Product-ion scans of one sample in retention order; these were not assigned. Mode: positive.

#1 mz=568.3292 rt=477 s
94.071 8
98.070 9
123.114 7
128.955 7
129.996 8
158.966 6
199.126 7
227.199 6
276.739 10
279.697 6
280.107 7
295.130 8
298.184 7
312.081 100
313.079 8
326.095 17
327.103 24
328.106 12
508.318 6
561.596 7
566.321 6
566.545 6

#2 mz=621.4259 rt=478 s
90.862 11
122.099 17
147.094 13
150.129 24
170.971 14
213.141 13
236.992 15
238.177 11
251.135 12
311.286 25
340.352 12
390.202 11
395.242 13
409.772 11
417.247 11
452.409 12
471.305 11
495.294 12
619.410 17
619.454 13
619.516 11
621.418 100

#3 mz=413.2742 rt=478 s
76.884 16
121.094 16
123.114 22
135.120 20
171.006 21
171.083 18
179.105 16
185.126 16
188.983 18
189.017 55
190.023 30
205.154 16
231.083 19
237.115 17
259.037 19
301.140 100
302.153 27
336.229 16
339.262 17
365.328 19
385.119 16
411.321 26

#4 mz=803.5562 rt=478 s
189.019 5
301.140 16
413.266 100
414.270 27
415.271 5

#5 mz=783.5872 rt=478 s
123.097 5
189.016 5
281.172 6
301.138 12
391.283 4
393.298 100
394.301 30
395.296 7
413.264 89
414.268 27
415.267 6
781.511 5

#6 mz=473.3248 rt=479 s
89.104 19
105.987 18
125.061 25
142.069 18
153.059 20
171.064 20
175.150 40
193.175 20
248.101 18
249.066 85
275.119 20
305.128 40
336.788 25
360.203 21
361.110 20
361.189 100
362.195 30
363.177 18
417.231 20
417.268 19
470.497 20
471.326 19

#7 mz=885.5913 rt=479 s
127.861 34
161.886 27
205.088 36
226.255 25
268.837 29
282.701 25
320.171 25
321.216 29
413.267 79
414.283 45
430.288 25
472.308 25
492.997 32
493.387 27
493.426 32
495.294 100
496.305 85
534.307 27
669.457 25
825.561 28
869.570 25
882.547 33

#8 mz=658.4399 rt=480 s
133.065 32
161.061 28
179.070 26
189.053 22
207.064 53
225.077 100
228.137 26
229.123 24
246.148 41
274.143 28
292.153 42
377.193 29
426.266 24
486.282 26
489.318 29
538.392 20
546.304 20
549.339 31
598.404 20
599.418 31
601.443 39
602.438 23

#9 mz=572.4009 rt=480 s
148.942 14
175.108 19
202.121 97
203.117 12
203.122 13
220.135 29
230.118 31
248.127 100
249.134 17
266.138 74
288.118 20
313.078 15
317.170 28
348.142 16
400.246 69
401.247 21
460.267 51
461.280 48
512.366 82
513.378 39
514.372 18
570.473 13

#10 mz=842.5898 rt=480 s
159.112 36
232.128 57
254.151 48
255.145 41
282.146 56
300.160 83
328.156 79
346.168 100
391.286 37
421.274 36
467.291 34
496.463 36
498.285 59
559.109 34
585.720 37
610.396 42
639.088 40
671.404 50
737.038 34
782.550 61
783.552 37
784.589 46

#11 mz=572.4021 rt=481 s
147.120 8
174.127 18
175.112 31
176.115 11
202.123 52
220.135 43
221.132 9
230.120 18
248.127 100
249.133 18
250.127 9
266.139 62
288.117 27
317.176 12
348.141 20
400.246 60
401.248 17
460.266 96
461.271 29
462.267 12
512.371 54
513.371 44

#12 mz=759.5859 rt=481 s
296.218 9
298.184 11
299.147 11
299.200 10
301.886 15
303.881 49
305.138 9
305.872 15
369.812 9
391.279 100
392.198 11
392.289 16
393.282 26
409.297 12
460.275 10
572.697 9
581.293 10
591.351 9
648.440 10
697.468 12
757.023 10
757.490 15

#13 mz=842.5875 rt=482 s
116.061 50
226.163 87
245.156 47
255.157 76
282.149 97
300.166 75
305.147 68
317.188 47
319.165 57
328.170 60
346.168 65
347.163 100
386.357 55
389.253 47
434.286 54
498.271 48
498.297 58
558.295 49
670.429 61
722.521 60
731.450 75
782.544 54

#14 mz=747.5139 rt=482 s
133.100 16
205.085 26
234.080 15
251.092 100
269.108 17
289.146 15
293.171 22
353.118 14
464.254 23
481.285 24
482.285 23
666.537 19
667.531 15
684.518 19
685.480 19
687.478 17
688.516 15
689.508 21
744.475 30
744.523 33
744.541 18
745.516 37

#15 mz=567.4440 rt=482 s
105.065 25
107.051 20
108.081 100
108.121 24
109.077 66
141.070 19
158.105 40
175.111 20
175.155 20
177.126 21
193.117 25
202.124 60
203.132 30
220.133 41
229.274 19
248.128 51
312.085 23
414.166 25
526.296 28
553.860 24
564.378 26
565.342 25

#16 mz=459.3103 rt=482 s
95.050 5
141.011 4
147.117 12
159.020 8
235.053 100
236.057 15
291.114 88
292.117 24
347.178 45
348.182 14

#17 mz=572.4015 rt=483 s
114.090 32
174.126 23
193.119 25
202.125 56
220.133 41
221.122 26
248.090 18
248.128 66
266.138 84
288.123 19
291.122 21
317.177 23
331.239 27
347.173 19
348.130 23
349.137 20
400.248 39
401.250 23
460.271 100
461.280 25
512.374 53
513.373 36

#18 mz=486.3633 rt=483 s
187.918 7
215.273 8
233.975 9
235.051 8
250.152 7
262.102 18
263.108 7
265.062 7
291.115 8
298.221 8
302.284 16
342.260 7
347.174 21
371.214 8
374.229 100
375.234 30
376.227 11
411.196 8
483.290 30
483.371 8
484.290 19
484.300 16

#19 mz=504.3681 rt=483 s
204.260 19
216.092 21
235.051 61
236.059 33
238.115 27
266.051 21
291.114 90
292.116 35
304.996 21
307.685 27
347.178 100
348.179 35
365.188 21
403.231 21
414.698 21
465.765 21
483.322 27
484.328 30
501.238 22
501.370 20
501.420 41
502.394 37

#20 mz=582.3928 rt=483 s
67.079 5
95.050 4
107.076 5
122.098 100
123.095 20
124.088 61
125.092 7
126.091 4
291.118 7
347.187 9
481.273 6
582.400 5

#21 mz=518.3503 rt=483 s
235.051 20
291.115 20
347.177 30
348.180 7
481.284 100

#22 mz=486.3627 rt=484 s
147.082 6
171.109 6
180.089 7
180.180 6
184.893 11
193.910 8
215.165 7
233.035 7
245.099 6
262.104 28
297.177 7
321.120 18
322.129 6
331.701 6
347.178 10
373.191 11
374.229 67
375.240 19
377.190 12
483.290 8
484.283 13
486.357 100

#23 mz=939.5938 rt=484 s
226.941 5
230.103 5
294.941 5
302.114 6
303.876 6
318.915 5
321.176 4
338.694 7
347.178 5
354.117 5
374.245 6
408.158 5
476.439 5
481.284 100
482.286 33
482.345 6
483.286 12
483.373 6
486.359 12
487.364 6
606.929 4
711.505 5

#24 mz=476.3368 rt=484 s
105.069 9
109.104 8
147.112 16
161.137 9
168.999 9
171.099 7
175.121 8
210.938 8
220.854 8
235.049 46
236.055 20
262.295 8
269.797 8
291.113 52
292.113 31
344.243 9
347.175 100
348.180 29
403.240 32
404.249 8
443.190 8
474.343 11

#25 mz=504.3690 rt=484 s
66.003 37
156.188 33
171.073 30
177.160 33
182.988 32
203.039 32
235.048 85
240.106 36
265.062 48
273.169 32
285.798 31
317.122 53
321.124 47
347.176 48
374.180 32
377.189 100
434.746 30
444.498 36
465.309 48
484.301 39
501.420 30
502.377 38

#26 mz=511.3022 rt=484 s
121.104 58
122.092 59
123.123 55
128.959 47
133.085 50
163.152 56
182.159 56
190.879 44
248.132 47
285.136 44
288.175 55
306.879 44
318.795 82
319.210 51
355.261 49
381.801 53
426.798 48
469.349 56
485.904 49
502.655 49
508.299 85
509.380 100

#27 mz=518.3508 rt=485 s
95.050 9
184.893 17
215.083 11
219.127 9
223.069 11
235.047 33
273.017 10
291.114 12
297.318 9
298.345 10
303.330 10
313.205 10
347.175 31
348.184 11
349.031 9
375.039 10
403.243 11
418.016 9
481.283 100
482.295 14
515.336 20
516.353 10

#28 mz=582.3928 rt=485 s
63.883 14
94.063 11
107.088 11
122.098 100
123.091 22
147.083 13
155.066 11
170.088 12
188.953 11
219.176 25
259.037 13
265.736 12
406.303 12
441.260 13
453.294 14
467.218 12
468.264 12
472.148 12
543.552 11
579.369 16
579.401 14
580.381 13

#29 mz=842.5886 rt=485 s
195.802 45
227.136 58
254.157 40
272.166 47
277.156 38
282.137 53
300.160 78
305.149 39
310.150 49
318.168 87
328.152 47
346.160 71
385.170 35
497.320 44
499.290 37
558.303 46
610.409 51
611.415 45
730.457 47
782.564 98
783.573 100
784.520 39

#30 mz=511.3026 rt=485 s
112.055 28
128.952 25
135.115 20
157.098 21
175.145 20
180.108 25
184.228 25
205.111 21
218.871 22
253.212 22
262.144 20
270.815 20
274.799 20
333.153 24
341.226 25
387.118 23
408.798 24
410.075 23
454.223 26
509.293 27
509.358 32
511.298 100

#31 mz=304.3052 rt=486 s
90.108 24
116.047 42
117.054 26
131.038 25
144.045 94
174.064 27
176.033 30
193.963 51
194.967 37
195.964 40
196.963 90
197.960 29
208.948 25
211.951 41
212.236 35
213.246 28
222.961 100
223.972 30
224.961 82
241.144 48
258.179 27
301.878 82

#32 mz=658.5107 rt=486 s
105.072 21
133.068 33
151.073 17
161.061 45
179.074 40
189.057 21
207.065 39
223.149 18
224.142 16
225.076 100
243.081 17
266.067 21
269.152 17
334.139 19
377.203 18
489.317 56
546.377 37
547.321 16
549.335 19
599.441 18
601.442 63
656.375 15

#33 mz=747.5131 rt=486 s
46.962 22
161.091 21
176.078 21
189.093 21
205.085 31
223.097 22
233.111 26
251.093 52
252.097 40
253.099 22
260.792 25
274.137 21
277.153 21
287.132 22
396.268 23
577.374 22
687.494 24
688.517 25
744.455 25
745.517 28
745.539 30
747.505 100

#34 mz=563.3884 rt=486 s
111.079 24
132.984 24
137.003 23
158.094 25
177.102 30
194.156 30
195.101 31
214.069 24
228.073 28
242.193 25
272.166 29
284.236 28
316.234 33
340.395 25
344.317 24
346.785 27
362.962 25
382.277 32
394.064 23
540.364 25
561.304 23
561.385 100

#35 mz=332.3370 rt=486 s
56.914 7
154.136 7
158.100 8
159.107 8
189.150 7
212.122 7
214.130 6
230.163 10
237.268 8
245.185 7
246.211 8
250.946 7
258.115 7
258.189 7
275.210 7
301.243 9
312.152 7
314.250 39
315.249 20
328.739 7
328.898 8
330.279 100

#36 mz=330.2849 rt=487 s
76.099 7
118.131 7
174.090 7
189.170 7
200.151 8
202.988 9
208.880 9
216.133 7
230.153 23
232.173 8
240.272 9
241.268 11
274.130 8
293.020 8
299.061 8
299.232 8
300.231 17
305.232 7
314.246 100
315.179 7
315.250 32
316.261 11

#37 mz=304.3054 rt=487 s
91.051 24
103.110 24
115.043 32
127.034 26
144.043 83
158.010 27
168.945 25
176.035 49
194.969 24
195.960 36
196.967 47
198.962 24
204.932 24
210.953 26
212.240 63
222.936 24
222.965 100
224.962 69
225.959 34
241.144 24
259.150 24
301.885 31

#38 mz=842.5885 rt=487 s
133.073 25
172.087 21
173.060 24
226.151 29
228.185 29
282.148 43
300.158 53
318.168 49
319.173 34
346.162 100
347.174 57
364.173 42
428.161 22
610.388 29
611.408 27
670.423 48
671.408 24
672.452 31
722.520 23
730.477 28
761.592 26
840.336 22

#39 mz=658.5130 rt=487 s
161.061 38
180.077 25
205.134 23
207.065 36
223.148 35
225.076 100
265.070 26
269.151 37
333.139 33
353.197 24
416.243 26
434.258 24
443.331 24
465.324 23
487.321 24
489.320 33
546.373 29
577.461 31
599.440 34
600.440 27
601.448 33
602.447 45

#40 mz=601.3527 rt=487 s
98.985 40
100.073 38
177.118 29
180.094 32
184.891 27
211.138 29
235.134 29
298.277 32
313.089 29
329.086 31
346.782 29
418.778 28
437.236 37
518.386 39
537.611 29
558.084 33
576.433 30
598.409 27
599.325 100
599.388 29
599.536 55
599.710 30

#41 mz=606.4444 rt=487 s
161.082 40
172.115 36
190.121 32
191.128 34
207.129 39
235.128 32
258.150 57
276.166 90
276.227 41
279.139 36
295.160 32
320.863 32
322.166 100
336.179 44
337.201 33
375.240 32
382.191 33
434.292 49
539.565 32
569.378 35
603.344 73
604.419 49

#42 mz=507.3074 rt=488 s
133.993 22
136.047 16
139.075 15
168.095 18
184.891 15
214.148 17
226.127 17
256.051 16
271.323 15
282.270 15
302.135 21
313.209 17
331.158 15
337.107 17
371.144 16
429.302 19
444.087 20
449.194 14
463.299 19
504.465 19
504.827 15
505.334 100

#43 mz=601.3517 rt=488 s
98.985 36
155.049 43
158.967 36
217.112 37
227.200 38
276.153 34
278.836 42
309.210 43
347.097 34
390.014 44
419.508 52
467.726 47
496.331 43
545.973 34
569.188 47
588.663 45
589.629 44
592.731 43
593.289 37
599.325 100
599.411 40
599.846 34

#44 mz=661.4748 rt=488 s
133.064 29
161.060 24
179.065 22
207.064 21
223.145 18
225.075 69
269.145 21
278.132 18
291.133 17
333.141 28
489.303 18
546.381 19
547.324 18
547.359 19
547.386 40
549.340 24
599.439 30
601.457 18
603.432 20
658.502 100
659.491 80
661.468 86

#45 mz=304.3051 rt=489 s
76.060 39
91.058 47
116.054 30
143.034 36
144.014 36
144.041 44
145.081 30
146.892 30
176.034 28
193.959 36
196.966 75
208.958 28
212.238 89
213.256 30
222.967 100
224.962 53
225.964 52
226.960 32
239.961 65
277.169 31
296.037 29
301.878 55

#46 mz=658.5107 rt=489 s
151.077 15
179.068 17
207.063 22
223.145 44
225.074 82
269.150 19
307.200 18
333.148 15
334.132 20
353.212 19
377.195 19
434.251 18
489.329 19
546.376 52
547.335 16
547.371 16
549.349 34
550.356 17
577.457 22
599.439 25
601.447 19
658.502 100

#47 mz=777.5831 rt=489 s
86.018 91
117.091 78
123.119 64
139.136 90
156.129 73
191.074 69
213.072 64
219.175 73
220.166 76
261.114 63
338.350 90
350.230 81
371.180 78
441.370 72
522.318 70
621.416 76
627.379 81
640.408 100
649.435 79
692.392 64
721.469 73
775.857 75

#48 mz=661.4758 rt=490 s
107.085 16
161.058 14
179.072 18
207.064 24
223.143 20
225.077 100
226.078 26
243.081 16
251.138 17
306.207 15
324.334 16
377.191 22
434.262 17
489.317 27
495.270 15
546.369 31
547.381 21
549.333 17
599.436 15
601.448 22
658.491 58
659.497 39

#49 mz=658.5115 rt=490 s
91.055 31
133.067 57
151.082 41
161.063 56
179.069 70
197.081 32
207.067 64
225.076 100
269.145 54
353.217 37
419.205 32
434.255 56
465.339 35
490.301 40
546.382 45
547.377 31
549.342 38
577.459 37
599.437 71
600.437 33
601.439 31
656.458 53

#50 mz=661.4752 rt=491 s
161.060 31
179.074 22
207.069 48
220.092 13
225.078 97
269.142 29
377.293 13
420.237 16
431.015 14
434.242 18
496.388 13
546.373 32
549.340 36
551.345 26
569.648 13
599.435 13
600.426 19
601.448 16
602.454 20
658.503 29
659.502 76
661.467 100

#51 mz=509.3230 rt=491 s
119.045 50
143.861 48
151.150 43
157.025 49
159.115 55
171.073 46
177.097 52
184.112 41
265.798 46
272.807 51
300.253 48
310.909 41
311.270 43
363.793 67
428.848 53
466.359 52
470.035 42
472.386 54
473.303 43
483.962 58
506.323 87
507.319 100

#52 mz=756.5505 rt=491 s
158.846 11
159.086 14
165.059 11
208.796 12
228.139 23
237.956 11
256.134 32
257.133 20
274.144 22
284.129 13
320.149 54
360.144 25
419.340 12
472.269 14
584.386 25
585.393 30
644.410 29
645.463 12
696.509 17
697.515 14
698.500 19
756.540 100

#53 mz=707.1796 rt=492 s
104.064 36
129.985 58
207.031 48
224.074 43
226.121 48
240.109 39
241.113 37
245.126 34
268.006 37
284.055 35
285.022 36
298.087 44
334.174 36
342.009 54
356.063 100
359.038 58
502.321 38
527.657 34
540.457 34
579.959 35
594.427 36
705.489 56

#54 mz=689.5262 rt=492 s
158.967 56
167.106 50
187.931 50
227.043 51
251.091 64
284.279 58
300.863 55
331.343 64
347.208 50
357.090 51
358.076 56
379.279 52
418.786 56
429.255 53
465.264 61
520.327 50
528.476 50
577.367 100
578.365 70
591.413 50
686.434 66
686.856 50

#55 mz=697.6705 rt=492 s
55.914 40
122.101 45
147.065 38
156.978 42
207.028 61
215.265 37
223.893 42
225.040 59
281.054 89
285.009 70
313.208 58
320.863 37
341.024 92
360.323 100
361.334 60
419.181 54
426.367 37
447.731 45
458.815 39
529.309 40
694.395 62
695.434 61

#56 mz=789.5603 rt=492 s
99.062 22
135.113 26
207.108 33
233.081 50
243.061 23
251.105 25
261.079 32
262.079 28
279.088 100
428.502 22
617.396 28
617.430 25
618.421 33
677.425 23
729.537 29
750.253 24
786.550 64
786.595 44
787.513 54
787.521 30
787.549 27
787.564 27

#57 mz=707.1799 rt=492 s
139.072 18
163.119 18
184.889 22
208.141 17
209.039 15
215.113 18
227.041 18
237.075 18
247.236 15
276.162 17
285.015 20
286.151 17
287.002 22
292.213 15
322.163 20
355.072 22
435.967 21
462.266 18
703.490 16
705.470 25
705.536 22
707.171 100

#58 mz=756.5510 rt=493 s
147.126 23
166.101 22
204.932 22
228.135 44
229.110 31
235.790 24
246.155 26
247.155 24
256.136 54
274.141 49
302.140 58
320.149 100
321.158 30
360.142 46
403.164 24
472.267 75
584.393 100
584.613 25
586.398 23
644.416 36
696.513 58
753.524 29

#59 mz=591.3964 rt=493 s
114.095 47
135.007 49
166.068 43
169.105 50
183.106 59
186.891 47
211.061 70
213.071 63
215.078 42
235.152 39
245.094 40
256.905 41
293.255 49
401.826 41
422.836 42
479.264 89
481.278 75
531.371 52
540.346 40
564.799 42
589.379 54
589.426 100

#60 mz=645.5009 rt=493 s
143.086 65
179.113 63
186.091 77
209.139 80
291.951 68
296.896 60
368.114 58
373.149 62
388.231 63
389.251 66
424.113 62
425.167 86
431.279 68
490.834 63
561.337 69
589.319 100
592.275 58
604.397 60
613.409 83
639.742 68
641.598 68
643.465 71

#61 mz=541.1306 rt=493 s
105.922 76
129.833 53
147.121 74
149.053 54
216.988 59
228.172 63
245.125 69
281.124 59
282.052 100
298.256 64
300.160 56
334.225 69
342.245 59
358.332 91
365.222 63
457.380 66
480.323 69
497.431 66
510.346 80
534.445 54
538.377 56
538.802 73

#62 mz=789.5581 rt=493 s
76.881 25
145.062 24
189.087 27
205.092 28
207.103 30
233.077 47
236.103 41
243.070 26
267.010 26
279.085 100
297.098 46
353.157 38
505.283 33
617.405 59
677.414 32
729.526 33
751.480 27
759.807 27
766.823 28
786.553 67
787.040 53
787.545 45

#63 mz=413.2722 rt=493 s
105.063 80
122.109 73
123.114 100
147.121 75
149.136 82
166.838 80
171.101 80
173.096 69
185.124 98
186.089 64
186.121 84
201.168 85
224.141 78
254.134 87
268.152 82
303.184 67
329.180 95
338.167 76
344.133 87
398.255 69
410.365 87
411.363 69

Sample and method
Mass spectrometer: maXis
Study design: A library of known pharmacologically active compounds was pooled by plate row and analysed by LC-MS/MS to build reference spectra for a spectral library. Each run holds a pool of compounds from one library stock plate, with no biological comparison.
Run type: standard
Extract: methanol
Dose: 10 µM
Title: NIH Pharmacologically Active Library
MassIVE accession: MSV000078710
